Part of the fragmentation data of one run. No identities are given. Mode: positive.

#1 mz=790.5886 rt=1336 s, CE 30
                M/Z  Relative intensity
            86.3869                 337
            89.0599                 999
            96.2969                 324
           112.6289                 384
           133.0862                 575
           144.3430                 386
           184.0730                 582

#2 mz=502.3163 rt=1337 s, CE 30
                M/Z  Relative intensity
            88.1117                 999
           125.0101                 189

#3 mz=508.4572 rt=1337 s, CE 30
                M/Z  Relative intensity
            88.1119                 999
            88.9287                 321
           110.1498                 283
           116.9890                 296
           118.1224                 491

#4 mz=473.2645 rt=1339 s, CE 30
                M/Z  Relative intensity
            59.0604                 999
            69.6056                 256
           106.8258                 242
           136.4991                 286
           205.3014                 272

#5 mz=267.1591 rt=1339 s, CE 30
                M/Z  Relative intensity
            83.9846                 999
           105.8676                 835
           205.2568                 940
           227.0565                 786
           263.8095                 808

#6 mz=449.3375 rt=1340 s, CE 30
                M/Z  Relative intensity
            59.0602                 999
           107.0738                 157
           125.1265                 161
           325.7574                 170

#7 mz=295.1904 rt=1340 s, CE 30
                M/Z  Relative intensity
            61.9769                 999
            74.6506                 867
           139.2493                 950
           148.7515                 857

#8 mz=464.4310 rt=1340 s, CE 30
                M/Z  Relative intensity
            74.0963                 999
            88.1117                 102
           162.0167                  67
           320.9693                  61

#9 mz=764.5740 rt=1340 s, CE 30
                M/Z  Relative intensity
           102.1275                 999

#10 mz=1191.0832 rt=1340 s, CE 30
                M/Z  Relative intensity
           245.4522                 948
          1065.9009                 999

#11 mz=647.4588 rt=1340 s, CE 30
                M/Z  Relative intensity
            75.1191                 135
           257.8775                 134
           306.6611                 143
           647.4581                 999

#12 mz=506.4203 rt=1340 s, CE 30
                M/Z  Relative intensity
            53.8062                 219
            56.2220                 248
            59.0084                 229
            88.1120                 999
           109.5445                 245
           249.6317                 235
           331.8462                 252

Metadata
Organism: Caenorhabditis elegans
MS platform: Thermo Orbitrap ID-X Tribrid
Genotype: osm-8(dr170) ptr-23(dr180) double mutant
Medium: NGM plates with OP50, 51 mM NaCl
Time: day 1 adult
Method: positive mode lipidomics, C18
Material: whole worms (day 1 adults)
Sample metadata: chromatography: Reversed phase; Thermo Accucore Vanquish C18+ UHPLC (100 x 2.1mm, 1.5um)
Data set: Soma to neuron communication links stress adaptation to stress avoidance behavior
